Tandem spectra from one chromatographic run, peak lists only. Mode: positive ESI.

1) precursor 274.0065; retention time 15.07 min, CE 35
#m/z, Abundance [%]
265.074, 37.13
257.246, 10.75
256.131, 42.75
255.310, 69.38
252.996, 20.89
250.790, 29.91
247.979, 10.40
246.126, 100.00
244.844, 5.07
242.193, 6.35
233.062, 26.27
232.183, 23.77
229.019, 6.33
227.911, 25.20
226.143, 22.38
218.208, 6.10
216.043, 40.80
215.271, 7.17
214.162, 5.86
211.153, 8.71
210.006, 15.03
208.136, 7.53
203.231, 12.57
202.148, 7.06
200.064, 10.86
172.075, 27.12
133.137, 6.54
99.119, 6.09

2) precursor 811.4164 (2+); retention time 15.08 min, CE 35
#m/z, Abundance [%]
1358.721, 3.07
1223.575, 3.33
1222.628, 6.53
1221.591, 10.39
1166.536, 4.68
1165.552, 17.15
1164.599, 27.32
1066.522, 4.96
1065.511, 10.69
994.285, 4.32
801.710, 6.95
793.565, 14.10
788.976, 5.87
788.230, 30.08
737.936, 6.06
737.051, 85.55
736.361, 100.00
727.731, 6.01
723.670, 3.53
722.599, 23.74
681.040, 15.47
680.088, 71.34
671.666, 2.44
666.590, 13.39
665.812, 16.19
538.218, 2.80
456.285, 3.77
308.115, 3.13

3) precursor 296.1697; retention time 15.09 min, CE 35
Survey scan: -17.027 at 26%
#m/z, Abundance [%]
287.931, 14.71
287.054, 75.20
281.195, 7.21
279.927, 24.02
279.161, 12.74
278.094, 100.00
268.205, 8.12
267.066, 4.20
258.816, 13.34
255.090, 46.61
253.840, 6.89
252.165, 5.33
251.118, 41.60
250.036, 98.39
236.264, 7.06
233.952, 11.73
225.189, 3.23
224.191, 13.99
223.138, 25.66
221.965, 32.40
208.108, 11.62
194.048, 6.51
188.164, 4.77
182.086, 16.88
171.981, 4.72
149.098, 4.54
119.999, 10.89
116.836, 3.22

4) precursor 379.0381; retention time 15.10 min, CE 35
#m/z, Abundance [%]
332.959, 6.86
311.021, 100.00
309.994, 35.79

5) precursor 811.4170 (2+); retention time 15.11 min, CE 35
#m/z, Abundance [%]
1222.752, 4.55
1221.700, 5.62
1166.557, 2.48
1165.522, 12.34
1164.540, 16.05
1066.497, 5.73
1065.495, 5.13
994.596, 4.06
801.816, 5.81
794.526, 2.14
793.749, 4.74
792.888, 4.06
788.542, 11.55
787.803, 7.76
737.574, 18.43
736.612, 100.00
728.617, 3.56
727.698, 4.09
723.469, 2.75
722.659, 11.78
680.500, 32.20
679.788, 24.07
666.867, 2.86
666.089, 12.40
308.268, 3.47

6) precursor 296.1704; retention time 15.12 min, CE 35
#m/z, Abundance [%]
287.826, 14.59
286.968, 90.38
280.160, 10.81
278.966, 17.74
278.057, 89.75
272.862, 9.71
268.177, 15.65
266.269, 7.19
264.128, 5.97
258.253, 30.47
257.257, 4.82
254.868, 22.35
254.191, 5.38
251.161, 27.98
250.066, 100.00
235.950, 5.36
234.029, 13.31
225.025, 4.30
223.164, 30.10
222.045, 14.64
220.093, 7.39
207.069, 7.70
205.819, 6.55
182.072, 8.28
172.223, 4.96
164.003, 7.23
148.079, 6.32
116.911, 10.79

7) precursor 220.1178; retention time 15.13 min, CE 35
#m/z, Abundance [%]
202.069, 100.00
184.095, 25.68
174.192, 4.72
116.128, 4.47
90.117, 36.55

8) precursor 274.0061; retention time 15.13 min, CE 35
#m/z, Abundance [%]
262.758, 8.10
257.222, 7.64
256.052, 100.00
250.870, 11.93
246.088, 90.62
244.112, 43.02
242.242, 16.64
238.091, 11.60
236.813, 6.68
233.054, 20.29
231.973, 28.12
230.895, 7.40
229.058, 11.11
228.127, 27.56
226.102, 58.89
225.076, 10.35
218.125, 8.89
217.085, 11.22
216.178, 71.73
214.140, 24.79
213.164, 10.99
212.006, 11.13
210.057, 19.51
202.031, 7.87
201.106, 8.76
198.017, 13.57
172.029, 74.22
169.846, 7.33

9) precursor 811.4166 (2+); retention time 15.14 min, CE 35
#m/z, Abundance [%]
1222.680, 7.45
1221.563, 8.38
1166.564, 3.96
1165.593, 15.73
1164.603, 24.34
1066.682, 4.86
1065.493, 9.02
995.465, 3.76
994.454, 3.31
801.748, 4.83
794.055, 4.87
793.215, 10.68
788.607, 15.77
787.846, 11.73
737.980, 9.65
736.979, 100.00
736.320, 63.28
728.510, 3.62
727.656, 7.24
723.524, 6.49
722.643, 15.45
681.516, 4.28
680.505, 47.12
679.842, 23.94
671.327, 3.47
666.970, 2.88
666.134, 15.16
308.147, 3.00

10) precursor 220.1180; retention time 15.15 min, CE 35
#m/z, Abundance [%]
202.122, 100.00
184.077, 27.56
174.160, 4.88
116.128, 5.27
90.018, 40.58

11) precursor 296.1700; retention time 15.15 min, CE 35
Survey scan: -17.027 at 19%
#m/z, Abundance [%]
288.054, 28.37
287.000, 43.85
281.179, 11.66
280.135, 9.45
278.903, 15.08
277.981, 73.10
275.177, 7.31
272.760, 3.88
268.081, 9.46
258.231, 24.63
255.065, 24.04
254.321, 7.49
253.151, 4.32
252.041, 13.85
251.191, 27.42
250.048, 100.00
240.049, 8.18
239.071, 11.32
234.098, 3.47
223.005, 33.28
222.095, 12.16
190.158, 3.97
182.179, 13.98
163.963, 4.87
148.117, 4.14
134.118, 4.09
121.059, 4.29
116.855, 14.10

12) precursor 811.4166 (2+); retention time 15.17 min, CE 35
#m/z, Abundance [%]
1222.573, 5.04
1221.571, 6.04
1166.561, 4.06
1165.589, 12.60
1164.523, 15.77
1066.672, 3.20
1065.494, 8.76
995.472, 3.18
994.466, 3.88
801.646, 7.03
793.673, 5.94
792.937, 3.28
788.973, 4.66
788.169, 18.53
737.519, 19.93
736.607, 100.00
728.505, 2.91
727.731, 5.49
723.690, 2.15
722.661, 16.58
681.021, 8.75
680.071, 48.32
666.581, 9.26
665.779, 5.38
308.160, 2.73

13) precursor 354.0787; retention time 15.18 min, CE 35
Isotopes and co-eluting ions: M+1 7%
#m/z, Abundance [%]
336.090, 2.23
279.099, 9.66
224.983, 100.00
207.908, 10.77
177.043, 7.45
130.104, 3.33

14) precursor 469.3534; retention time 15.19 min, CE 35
#m/z, Abundance [%]
460.676, 33.33
453.200, 10.08
452.201, 53.52
451.016, 60.25
433.185, 18.66
427.733, 34.52
425.416, 11.71
424.210, 11.04
422.866, 10.90
410.014, 17.43
390.337, 30.57
387.857, 10.45
382.011, 52.88
378.336, 21.04
376.082, 10.88
371.205, 17.92
367.783, 7.73
364.972, 25.27
363.081, 27.47
354.152, 13.11
349.163, 8.65
339.111, 7.81
337.199, 8.87
335.105, 100.00
332.970, 11.00
330.287, 9.68
307.134, 51.86
298.820, 8.59

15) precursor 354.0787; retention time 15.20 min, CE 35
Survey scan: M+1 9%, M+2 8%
#m/z, Abundance [%]
336.041, 2.26
279.102, 10.81
224.961, 100.00
207.985, 12.72
177.069, 7.94
130.061, 3.23

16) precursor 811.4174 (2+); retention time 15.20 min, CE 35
#m/z, Abundance [%]
1223.647, 2.12
1222.552, 4.59
1221.613, 7.28
1166.575, 3.46
1165.499, 10.60
1164.486, 15.77
1066.464, 3.62
1065.459, 7.10
994.423, 4.19
801.709, 5.25
793.611, 9.09
792.809, 2.55
789.082, 2.79
788.119, 18.12
737.471, 19.02
736.597, 100.00
727.769, 3.97
723.060, 7.57
722.427, 7.20
680.990, 9.16
680.095, 48.49
666.526, 7.06
665.824, 7.64
439.195, 2.14
308.236, 3.00

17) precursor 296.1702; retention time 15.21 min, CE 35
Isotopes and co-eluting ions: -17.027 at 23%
#m/z, Abundance [%]
282.042, 2.99
280.971, 3.21
278.826, 3.74
277.950, 100.00
272.854, 9.30
268.026, 13.95
266.874, 12.90
266.094, 7.57
261.327, 2.76
258.834, 3.71
258.121, 3.11
256.138, 6.56
254.816, 43.36
252.799, 7.87
251.754, 29.44
250.142, 79.00
236.272, 3.97
223.126, 10.77
222.248, 14.67
217.047, 3.05
212.037, 6.61
207.079, 4.49
206.176, 7.89
201.148, 4.41
182.214, 16.66
167.089, 3.54
155.137, 4.28
152.844, 7.45

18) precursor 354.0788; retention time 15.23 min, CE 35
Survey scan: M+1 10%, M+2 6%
#m/z, Abundance [%]
279.062, 8.49
225.027, 100.00
207.890, 10.97
177.087, 7.65
130.105, 2.87

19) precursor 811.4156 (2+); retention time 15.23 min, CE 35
#m/z, Abundance [%]
1222.564, 5.66
1221.553, 11.32
1166.599, 5.91
1165.578, 17.92
1164.472, 26.54
1066.492, 5.27
1065.498, 13.62
995.495, 5.13
994.479, 6.33
801.767, 8.87
794.049, 7.13
793.212, 13.51
788.538, 14.44
787.884, 18.47
737.946, 4.76
737.049, 99.66
736.367, 100.00
728.618, 4.18
727.688, 7.83
723.560, 4.47
722.643, 18.47
681.507, 4.07
680.528, 52.10
679.836, 44.31
667.019, 4.60
666.055, 19.82
538.271, 3.60
308.230, 4.31

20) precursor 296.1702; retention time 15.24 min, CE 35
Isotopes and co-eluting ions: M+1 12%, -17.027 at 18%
#m/z, Abundance [%]
286.866, 21.64
285.301, 14.83
280.824, 10.85
278.005, 100.00
276.834, 7.51
275.070, 10.21
273.026, 24.48
269.996, 3.28
268.969, 15.11
268.107, 8.54
267.112, 9.59
265.961, 23.36
260.131, 21.53
255.092, 36.08
250.732, 10.84
250.085, 35.45
248.032, 7.45
239.850, 13.13
235.927, 7.54
225.151, 4.49
224.126, 5.12
222.057, 28.59
221.243, 8.07
214.917, 13.65
182.169, 17.66
161.123, 3.72
148.027, 3.87
100.086, 3.59

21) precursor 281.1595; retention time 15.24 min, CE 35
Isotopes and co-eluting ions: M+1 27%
#m/z, Abundance [%]
272.823, 2.15
265.987, 16.44
264.976, 100.00
263.008, 8.91
249.063, 6.51
245.180, 2.71
237.004, 2.46
234.987, 3.86
166.213, 2.24

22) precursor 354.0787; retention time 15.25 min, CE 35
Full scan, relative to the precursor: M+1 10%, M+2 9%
#m/z, Abundance [%]
279.010, 9.66
224.988, 100.00
207.958, 10.66
177.034, 7.04
130.131, 3.31

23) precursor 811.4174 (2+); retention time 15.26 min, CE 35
#m/z, Abundance [%]
1222.590, 5.49
1221.641, 6.32
1166.518, 2.86
1165.567, 11.99
1164.558, 20.34
1066.500, 3.83
1065.428, 8.64
995.556, 2.11
994.460, 3.82
801.738, 6.82
794.659, 3.52
793.614, 5.86
792.952, 3.16
789.069, 7.77
788.132, 19.65
737.508, 21.74
736.578, 100.00
727.751, 3.46
723.557, 3.58
722.549, 12.44
681.007, 9.61
680.079, 49.51
666.518, 7.28
665.818, 9.30
538.335, 2.22
308.279, 3.35

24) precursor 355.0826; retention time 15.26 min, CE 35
#m/z, Abundance [%]
337.080, 4.01
280.008, 15.72
279.053, 5.49
226.109, 100.00
225.060, 88.87
208.888, 11.34
207.920, 11.99
178.087, 6.77
177.041, 6.96
130.129, 4.07

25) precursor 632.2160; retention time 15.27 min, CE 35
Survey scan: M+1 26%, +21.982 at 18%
#m/z, Abundance [%]
622.013, 8.15
620.912, 8.16
619.312, 8.83
616.457, 2.10
615.032, 2.48
614.177, 4.24
612.900, 9.79
611.915, 7.78
586.655, 3.38
568.118, 3.11
565.963, 2.32
558.675, 100.00
538.040, 2.08
533.878, 3.34
528.301, 2.03
524.301, 2.01
516.398, 2.00
424.750, 3.56
354.322, 3.08
332.050, 2.40

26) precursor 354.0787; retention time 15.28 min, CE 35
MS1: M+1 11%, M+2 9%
#m/z, Abundance [%]
279.058, 11.52
225.014, 100.00
208.044, 11.52
177.161, 8.15
130.134, 3.20

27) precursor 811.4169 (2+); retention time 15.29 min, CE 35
#m/z, Abundance [%]
1223.707, 2.20
1222.670, 4.95
1221.624, 6.70
1166.596, 2.36
1165.571, 11.64
1164.583, 14.79
1066.544, 4.23
1065.556, 7.84
994.461, 4.53
802.137, 5.72
801.365, 2.30
794.027, 4.39
793.287, 6.86
788.574, 11.13
787.899, 10.96
737.513, 17.70
736.597, 100.00
728.465, 2.02
727.603, 4.31
723.464, 2.62
722.615, 12.94
680.554, 28.22
679.873, 30.96
667.031, 2.22
666.123, 14.29
456.341, 2.32
308.136, 2.33

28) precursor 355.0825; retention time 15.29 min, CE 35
#m/z, Abundance [%]
337.127, 3.79
280.031, 14.92
279.086, 4.75
225.992, 100.00
225.008, 78.76
209.020, 11.08
207.910, 9.46
178.087, 6.59
177.016, 7.05
131.173, 2.46
130.133, 2.79

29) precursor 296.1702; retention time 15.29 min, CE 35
#m/z, Abundance [%]
288.010, 18.96
286.808, 59.03
285.917, 8.78
281.169, 8.20
279.234, 19.20
277.918, 100.00
275.202, 10.17
269.160, 10.24
268.158, 24.57
263.960, 3.45
260.133, 6.56
254.934, 67.48
252.066, 11.94
249.963, 41.80
240.192, 26.83
235.969, 5.54
224.759, 5.81
224.143, 15.21
223.237, 8.31
214.807, 4.17
213.117, 6.34
197.986, 3.82
194.071, 7.09
186.926, 3.13
182.102, 8.98
164.181, 5.69
148.153, 5.11
95.059, 3.41

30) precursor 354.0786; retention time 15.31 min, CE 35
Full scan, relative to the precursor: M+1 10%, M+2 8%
#m/z, Abundance [%]
279.093, 10.04
225.005, 100.00
208.089, 11.32
177.098, 8.06
130.140, 3.55

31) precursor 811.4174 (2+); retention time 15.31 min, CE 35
#m/z, Abundance [%]
1222.617, 4.89
1221.596, 7.04
1166.585, 3.59
1165.542, 10.40
1164.496, 17.37
1066.402, 3.56
1065.438, 7.40
994.439, 3.94
801.696, 6.49
793.712, 9.40
792.834, 2.12
789.128, 3.21
788.120, 18.95
737.470, 19.57
736.602, 100.00
728.483, 2.03
727.616, 3.87
723.571, 3.43
722.624, 13.46
681.033, 8.00
680.093, 49.07
666.946, 2.72
666.098, 13.18
456.317, 2.51
308.239, 2.66

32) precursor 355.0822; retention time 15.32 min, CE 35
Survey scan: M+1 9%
#m/z, Abundance [%]
337.074, 4.37
280.110, 12.50
279.122, 5.16
226.013, 100.00
225.028, 88.33
208.938, 11.46
207.943, 9.34
178.078, 6.89
177.138, 7.76
131.104, 2.96
130.019, 3.48

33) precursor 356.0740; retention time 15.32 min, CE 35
#m/z, Abundance [%]
338.130, 3.71
281.099, 10.75
280.080, 5.40
227.055, 100.00
226.069, 42.80
225.073, 39.36
210.006, 12.01
209.059, 5.43
207.994, 4.39
179.146, 3.95
178.201, 2.60
177.101, 6.00
130.068, 4.86

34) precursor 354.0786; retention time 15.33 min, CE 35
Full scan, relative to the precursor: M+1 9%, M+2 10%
#m/z, Abundance [%]
336.088, 2.18
278.984, 10.55
225.003, 100.00
207.934, 11.15
177.057, 7.62
129.987, 2.80

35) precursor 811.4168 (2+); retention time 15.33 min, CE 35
#m/z, Abundance [%]
1222.596, 4.38
1221.532, 7.28
1166.607, 3.94
1165.513, 10.94
1164.487, 17.26
1066.575, 3.89
1065.546, 7.65
995.463, 2.02
994.520, 2.64
801.620, 4.61
793.533, 7.42
792.755, 2.46
788.995, 2.78
788.120, 17.61
737.567, 16.88
736.642, 100.00
728.103, 4.63
723.538, 2.57
722.656, 12.16
680.995, 10.16
680.091, 43.95
666.534, 8.54
665.819, 7.26
538.316, 2.27
308.201, 3.53

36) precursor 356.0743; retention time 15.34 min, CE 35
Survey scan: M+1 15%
#m/z, Abundance [%]
338.182, 4.27
281.021, 12.04
280.060, 6.35
279.170, 2.18
227.009, 100.00
226.000, 51.03
224.994, 39.18
210.065, 12.13
208.972, 5.97
207.999, 4.49
179.161, 3.91
178.091, 2.51
177.115, 6.16
130.116, 4.45

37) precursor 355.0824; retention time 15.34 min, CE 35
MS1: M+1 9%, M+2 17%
#m/z, Abundance [%]
337.107, 3.57
280.092, 10.02
278.995, 8.26
226.105, 72.07
225.058, 100.00
208.975, 9.18
207.919, 12.21
178.095, 4.52
177.040, 7.81
130.091, 3.34

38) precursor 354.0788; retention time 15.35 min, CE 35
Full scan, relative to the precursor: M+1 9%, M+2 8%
#m/z, Abundance [%]
279.120, 10.08
224.994, 100.00
207.898, 10.36
177.046, 7.76
130.086, 2.73

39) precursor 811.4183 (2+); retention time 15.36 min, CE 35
#m/z, Abundance [%]
1222.584, 3.87
1221.576, 6.38
1166.623, 3.67
1165.572, 7.96
1164.505, 14.97
1066.504, 3.72
1065.472, 6.43
995.586, 2.03
994.485, 2.75
801.903, 4.40
794.108, 3.51
793.467, 4.23
792.839, 3.05
789.213, 3.70
788.121, 16.76
737.575, 14.64
736.620, 100.00
727.724, 4.00
723.430, 2.32
722.613, 12.89
681.086, 7.24
680.102, 48.10
666.623, 8.76
665.850, 6.78
308.202, 2.06

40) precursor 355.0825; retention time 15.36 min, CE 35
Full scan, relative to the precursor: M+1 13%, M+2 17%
#m/z, Abundance [%]
337.219, 2.85
280.014, 9.10
278.985, 6.90
226.090, 61.82
225.059, 100.00
209.040, 7.18
207.986, 12.09
178.061, 4.70
177.098, 7.12
130.118, 3.42

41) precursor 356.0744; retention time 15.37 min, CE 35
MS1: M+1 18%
#m/z, Abundance [%]
337.997, 3.10
281.019, 10.74
279.994, 4.24
227.022, 100.00
226.101, 44.82
225.065, 34.06
209.958, 10.11
209.051, 5.83
207.956, 4.11
179.103, 4.16
177.068, 6.95
130.122, 3.68

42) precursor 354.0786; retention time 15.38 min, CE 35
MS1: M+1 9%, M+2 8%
#m/z, Abundance [%]
279.105, 9.51
224.985, 100.00
207.940, 11.19
177.038, 7.98
130.067, 2.91

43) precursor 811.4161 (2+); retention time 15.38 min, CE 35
#m/z, Abundance [%]
1223.710, 2.22
1222.728, 4.61
1221.514, 8.78
1166.642, 2.97
1165.603, 12.43
1164.587, 17.83
1066.502, 4.06
1065.464, 8.75
995.475, 2.54
994.506, 3.77
801.732, 7.76
794.193, 5.74
793.287, 9.28
789.036, 8.04
788.125, 18.10
737.477, 20.98
736.617, 100.00
727.673, 5.73
722.727, 13.22
680.596, 39.21
679.824, 25.46
667.032, 2.94
666.087, 15.66
555.267, 2.06
456.362, 2.30
439.189, 3.32
308.249, 3.46

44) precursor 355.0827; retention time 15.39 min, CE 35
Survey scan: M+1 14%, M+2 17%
#m/z, Abundance [%]
337.072, 4.19
280.031, 13.85
279.003, 6.78
226.006, 97.27
225.012, 100.00
208.985, 10.26
207.876, 12.17
178.109, 6.87
177.081, 9.07
131.115, 2.08
130.050, 4.03

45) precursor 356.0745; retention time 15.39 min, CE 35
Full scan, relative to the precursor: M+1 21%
#m/z, Abundance [%]
338.013, 3.60
281.083, 11.16
280.135, 6.11
227.029, 100.00
226.118, 46.51
225.091, 33.98
210.039, 12.73
209.055, 5.43
207.972, 5.42
179.139, 4.59
178.077, 2.79
177.025, 6.43
130.052, 4.17

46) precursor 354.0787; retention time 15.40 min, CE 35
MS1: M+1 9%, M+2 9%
#m/z, Abundance [%]
279.028, 10.44
224.992, 100.00
208.013, 11.01
177.042, 7.09
130.092, 3.20

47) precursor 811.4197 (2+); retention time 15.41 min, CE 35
#m/z, Abundance [%]
1222.542, 7.45
1221.562, 10.75
1166.550, 4.75
1165.568, 17.35
1164.556, 27.42
1066.456, 8.09
1065.419, 9.83
995.644, 3.02
994.509, 8.33
801.771, 10.66
793.647, 12.23
792.823, 4.79
789.011, 10.13
788.054, 29.17
737.871, 6.26
737.008, 100.00
736.318, 97.17
728.562, 4.21
727.664, 7.72
723.479, 6.41
722.569, 19.57
681.087, 18.35
680.100, 90.77
666.953, 5.08
666.033, 27.25
626.497, 3.25
439.242, 3.60
308.274, 4.65

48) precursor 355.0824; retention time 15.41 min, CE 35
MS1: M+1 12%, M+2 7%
#m/z, Abundance [%]
337.073, 2.58
280.130, 10.62
279.083, 7.62
225.979, 92.29
225.007, 100.00
208.977, 10.33
207.967, 12.43
178.150, 6.64
177.057, 7.63
131.153, 2.26
130.148, 4.09

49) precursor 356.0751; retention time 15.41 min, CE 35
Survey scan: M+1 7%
#m/z, Abundance [%]
338.136, 2.89
281.057, 13.10
280.066, 3.85
226.983, 100.00
226.019, 39.67
225.010, 30.32
209.965, 10.44
208.958, 3.32
208.005, 3.86
179.139, 4.48
177.111, 5.30
130.103, 4.42

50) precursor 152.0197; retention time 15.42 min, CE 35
#m/z, Abundance [%]
149.180, 3.38
139.887, 100.00
138.818, 4.21
136.145, 31.76
134.086, 93.70
133.067, 11.07
128.863, 4.57
124.889, 11.99
123.975, 65.72
111.046, 66.89
110.022, 18.70
96.091, 6.30
92.031, 6.14
90.095, 9.41
89.022, 4.59
88.073, 77.20
83.994, 2.31
79.998, 3.59
56.896, 9.01

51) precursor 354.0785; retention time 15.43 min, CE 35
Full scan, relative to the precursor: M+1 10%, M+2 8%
#m/z, Abundance [%]
279.051, 9.31
225.020, 100.00
207.978, 11.22
177.059, 7.07
130.163, 3.53

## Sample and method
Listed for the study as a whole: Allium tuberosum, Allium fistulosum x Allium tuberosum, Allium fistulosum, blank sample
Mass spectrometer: LTQ-FT (Thermo Fisher Scientific)
Sample: tissue: leaf; organism: Allium tuberosum; cultivar: Kinumidori
Project: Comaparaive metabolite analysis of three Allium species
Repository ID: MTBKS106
